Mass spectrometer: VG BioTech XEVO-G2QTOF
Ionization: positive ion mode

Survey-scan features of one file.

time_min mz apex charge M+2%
11.07 459.303 2.6e2 - -
11.07 187.125 2.1e2 - -
11.07 128.103 1.9e2 - -
11.07 182.987 1.7e2 - -
11.07 343.230 1.7e2 - -
11.07 279.157 1.5e2 - -
11.07 345.242 1.3e2 - -
11.08 109.104 1.3e2 - -
11.09 281.296 1.3e2 - -
11.09 200.165 1.2e2 - -
11.11 240.161 5.6e2 - -
11.11 660.231 4.7e2 - -
11.11 265.254 2.4e2 - -
11.11 245.118 2.2e2 - -
11.11 284.294 1.8e2 - -
11.12 235.181 3.2e2 - -
11.12 226.176 3.0e2 - -
11.12 611.311 2.4e2 1 -
11.12 100.076 2.0e2 - -
11.12 241.160 1.5e2 - -
11.12 102.091 1.3e2 - -
11.15 279.231 1.9e2 - -
11.15 282.220 1.7e2 - -
11.15 158.112 1.5e2 - -
11.15 140.108 1.2e2 - -
11.17 254.154 2.4e2 - -
11.17 607.260 1.4e2 - -
11.17 189.958 1.2e2 - -
11.18 625.264 5.6e2 - -
11.18 641.252 4.9e2 - -
11.18 657.248 3.6e2 - -
11.18 624.256 1.5e2 - -
11.19 207.159 2.1e2 - -
11.20 158.119 2.6e2 - -
11.20 525.243 1.8e2 - -
11.20 187.122 1.7e2 - -
11.21 170.094 2.2e2 - -
11.21 289.150 1.8e2 - -
11.21 473.314 1.7e2 - -
11.21 207.165 1.3e2 - -
11.21 391.296 1.2e2 - -
11.22 149.027 1.6e2 - -
11.23 631.224 2.9e2 - -
11.23 228.197 1.3e2 - -
11.24 198.147 2.5e2 - -
11.24 158.123 1.8e2 - -
11.24 385.274 1.5e2 - -
11.24 295.233 1.4e2 - -
11.28 102.130 3.7e2 - -
11.28 89.505 2.8e2 - -
11.28 184.986 2.5e2 - -
11.28 423.297 2.2e2 - -
11.28 236.143 2.0e2 - -
11.28 88.077 1.2e2 - -
11.29 236.963 2.0e2 - -
11.29 469.254 1.2e2 - -
11.30 245.115 5.9e2 - -
11.30 233.080 2.0e2 - -
11.30 275.129 1.4e2 - -
11.31 124.088 5.0e2 - -
11.31 130.159 4.6e2 - -
11.31 622.273 4.5e2 - -
11.31 112.087 3.3e2 - -
11.31 226.179 3.2e2 - -
11.31 649.123 1.9e2 - -
11.31 140.995 1.2e2 - -
11.32 367.189 2.0e2 - -
11.32 415.184 1.4e2 - -
11.33 153.138 5.1e2 - -
11.33 525.230 4.3e2 - -
11.33 354.409 2.3e2 - -
11.33 283.263 1.2e2 - -
11.34 235.179 4.2e2 - -
11.34 393.219 3.7e2 - -
11.34 351.193 3.4e2 - -
11.34 281.248 1.8e2 - -
11.34 353.208 1.7e2 - -
11.34 365.178 1.6e2 - -
11.34 527.240 1.6e2 - -
11.34 231.101 1.5e2 - -
11.35 279.096 3.4e2 - -
11.35 200.164 2.4e2 - -
11.35 169.088 1.6e2 - -
11.35 413.177 1.6e2 - -
11.35 102.073 1.5e2 - -
11.35 114.091 1.5e2 - -
11.35 189.962 1.4e2 - -
11.36 240.155 4.5e2 - -
11.36 289.142 3.5e2 - -
11.36 610.186 2.2e2 - -
11.36 565.147 2.1e2 - -
11.36 112.018 1.8e2 - -
11.36 633.115 1.4e2 - -
11.36 191.961 1.5e2 - -
11.37 245.120 3.5e2 - -
11.37 631.117 1.6e2 - -
11.38 651.289 5.1e2 - -
11.38 640.284 2.3e2 - -
11.38 656.294 2.1e2 - -
11.42 236.143 3.2e2 - -
